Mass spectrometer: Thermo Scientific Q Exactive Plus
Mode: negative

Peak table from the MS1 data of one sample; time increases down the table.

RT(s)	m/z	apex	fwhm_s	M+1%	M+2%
235	259.130	2.2e5	7	10	-
235	153.019	1.1e5	6	8	-
236	316.152	2.9e5	6	13	-
237	812.276	9.2e4	3	78	-
238	165.031	2.6e5	5	7	2
241	269.114	1.3e5	5	12	-
241	216.088	2.6e5	6	9	-
242	184.062	4.7e5	6	8	-
243	220.084	9.9e4	5	7	-
244	229.156	3.7e5	5	13	-
244	89.024	9.5e5	7	-	-
245	252.135	8.5e4	5	14	-
245	366.105	1.3e5	3	15	-
247	333.076	1.7e5	4	15	5
248	193.054	8.3e4	4	13	-
248	185.043	2.0e5	5	7	-
248	224.989	9.2e4	6	-	-
249	216.981	1.7e5	6	-	-
249	261.978	1.6e5	6	-	-
249	288.030	1.5e5	3	-	-
249	257.101	1.3e5	4	10	-
249	202.033	1.0e5	5	-	-
252	296.078	8.9e4	4	-	-
252	89.025	9.4e5	2	-	-
252	145.051	2.8e5	5	-	-
252	258.048	2.1e5	4	7	-
253	188.093	1.9e5	5	10	-
253	360.141	3.0e5	4	14	-
253	101.024	2.5e5	418	-	-
253	217.015	1.4e5	5	8	-
253	227.104	1.2e5	6	11	-
253	293.950	9.9e4	5	-	-
253	248.953	9.6e4	5	-	-
253	299.063	9.5e4	4	12	-
253	234.005	9.2e4	6	-	-
253	150.027	8.2e4	5	-	-
253	138.056	7.7e4	6	-	-
255	176.039	9.1e4	5	-	-
256	281.089	4.9e5	4	10	3
256	344.085	8.0e4	4	-	-
257	230.997	7.2e5	4	7	4
257	378.131	1.2e5	4	15	-
258	279.085	1.6e5	3	-	-
261	112.986	6.0e5	55	-	-
262	221.068	7.7e4	4	-	-
263	207.033	1.9e5	4	9	-
263	295.080	1.3e5	3	-	-
264	161.082	8.6e5	4	8	-
264	287.994	1.2e5	6	-	-
264	359.129	8.5e4	3	-	-
264	211.059	7.9e4	5	-	-
265	254.067	8.7e5	4	12	-
265	143.035	3.2e5	4	6	-
265	472.159	3.1e5	3	22	-
265	253.120	8.4e4	6	17	-
265	258.146	3.3e5	3	12	-
265	344.183	2.9e5	4	19	-
265	354.032	2.0e5	3	12	10
265	321.142	9.6e4	4	-	-
266	374.157	3.2e5	4	16	-
267	302.136	3.8e5	4	14	-
267	123.045	1.7e5	5	7	-
267	310.006	1.7e5	6	13	-
268	430.177	1.1e5	4	-	-
268	179.058	8.0e4	8	-	-
268	263.023	7.7e4	4	-	-
269	342.088	1.2e5	4	-	-
269	158.082	4.9e5	5	8	-
269	221.093	1.7e5	3	11	-
270	232.119	2.1e5	5	14	-
271	204.030	4.4e5	4	11	-
271	295.115	1.2e5	4	-	-
271	451.136	9.9e4	16	-	-
271	266.067	8.9e4	8	21	-
271	316.151	5.3e5	5	15	-
271	271.070	3.1e5	8	11	-
271	429.154	2.3e5	4	21	-
271	349.013	1.4e5	11	17	24
271	501.232	1.2e5	3	28	-
271	204.080	1.2e5	5	-	-
271	154.015	1.1e5	4	-	-
271	665.182	1.1e5	3	-	-
271	280.083	1.0e5	17	-	-
271	394.011	1.0e5	8	-	-
271	348.005	9.4e4	7	-	-
272	249.088	2.8e5	5	-	-
272	116.050	2.7e5	4	-	-
272	407.123	2.6e5	5	21	-
272	357.021	1.0e5	7	20	-
273	385.141	4.7e5	4	24	-
273	643.149	1.8e5	5	33	23
273	642.141	1.7e5	4	-	-
273	188.036	1.4e5	16	-	-
273	151.040	8.7e4	8	-	-
273	360.178	8.2e4	3	-	-
273	99.045	8.1e4	5	-	-
273	341.183	8.1e4	4	-	-
273	330.167	9.6e5	4	13	-
273	116.929	4.4e5	287	-	-
273	290.088	1.6e5	4	-	-
273	313.104	1.5e5	4	-	-
273	611.115	1.3e5	4	31	-
274	385.091	7.2e5	4	18	-
274	266.028	2.8e5	9	13	-
274	244.046	1.7e5	5	12	-
274	620.109	1.7e5	4	-	-
274	621.116	1.4e5	4	31	14
274	342.131	1.3e5	4	-	-
274	288.984	9.4e4	4	-	-
274	236.057	9.1e4	4	-	-
274	322.060	7.7e4	4	-	-
274	409.198	4.4e5	4	20	-
274	249.038	3.7e5	5	12	-
274	119.050	2.5e5	4	7	-
274	428.020	2.0e5	3	31	-
274	280.976	2.0e5	5	-	-
274	416.020	1.7e5	3	24	-
274	536.192	1.6e5	10	25	-
274	279.028	1.5e5	4	-	-
274	321.979	1.4e5	4	18	-
274	134.037	1.3e5	4	-	-
274	401.064	9.4e4	4	-	-
274	599.085	8.8e4	3	26	-
275	325.973	2.2e5	4	-	-
275	303.120	9.4e4	5	-	-
276	235.109	7.7e4	3	-	-
277	374.157	3.5e5	4	15	-
277	414.170	9.0e4	3	21	-
278	265.093	2.4e5	3	9	-
279	160.041	1.5e5	4	-	-
279	221.068	1.5e5	4	9	-
279	205.062	8.0e4	3	12	-
280	258.052	9.1e4	3	16	-
281	279.099	1.7e5	4	15	-
281	316.152	2.6e5	4	14	-
281	253.083	1.4e5	4	14	-
281	246.098	1.1e5	4	10	-
281	291.099	3.1e5	3	13	-
281	324.023	1.8e5	3	11	9
281	216.124	1.2e5	3	14	-
282	332.162	1.3e5	11	19	-
282	312.193	9.0e4	7	16	-
283	295.140	1.3e5	25	-	-
283	305.034	8.4e4	3	-	-
284	589.227	1.6e5	3	35	-
284	186.023	1.3e5	4	-	-
285	293.115	2.3e5	4	14	-
286	89.024	9.1e5	12	-	-
286	222.077	1.7e5	4	13	-
286	209.068	1.5e5	5	7	-
286	373.173	2.7e5	4	17	-
286	161.028	1.1e5	4	-	-
287	247.109	5.0e5	4	13	-
287	342.167	1.2e5	4	20	-
288	249.088	1.4e5	4	15	-
288	296.027	1.2e5	4	-	-
289	450.146	3.9e5	4	21	5
289	513.141	1.5e5	3	24	-
289	297.067	7.9e4	3	-	-
289	229.156	4.3e5	4	11	-
291	272.126	4.3e5	4	12	-
291	635.413	1.3e5	49	-	-
291	335.121	8.6e4	4	-	-
291	112.986	5.8e5	18	-	-
291	282.073	1.4e5	3	13	-
291	248.060	1.3e5	6	10	-
292	138.020	8.1e4	4	-	-
292	295.115	2.2e5	3	10	-
292	377.122	1.6e5	3	20	-
292	189.077	1.4e5	3	-	-
292	342.131	1.2e5	4	14	-
293	188.035	8.2e5	3	10	-
293	144.046	2.0e5	3	-	-
294	227.104	5.7e5	11	11	-
294	329.208	1.6e5	3	18	-
295	209.093	1.0e5	3	-	-
295	137.061	1.0e5	3	8	-
295	375.131	9.3e4	4	15	-
296	89.024	9.1e5	8	-	-
296	216.088	4.0e5	3	9	-
296	109.030	1.0e5	6	8	-
297	325.007	7.8e5	3	11	10
298	303.063	1.9e5	3	15	-
299	327.120	2.4e5	19	16	-
299	197.043	1.4e5	6	8	-
299	214.034	8.1e4	7	-	-
299	274.986	8.0e4	7	-	-
300	119.017	1.7e5	5	5	-
300	384.214	1.2e5	4	19	-
300	336.120	1.1e5	3	17	-
300	233.067	9.7e4	4	13	10
301	89.024	8.6e5	3	-	-
301	280.083	7.5e5	3	13	2
301	293.101	1.1e5	3	-	-
301	225.077	7.1e5	3	12	-
306	138.056	4.1e5	4	8	-
306	239.104	1.7e5	4	12	-
306	490.268	9.1e4	3	23	-
306	428.150	8.6e4	4	19	-
306	451.136	6.6e5	3	20	4
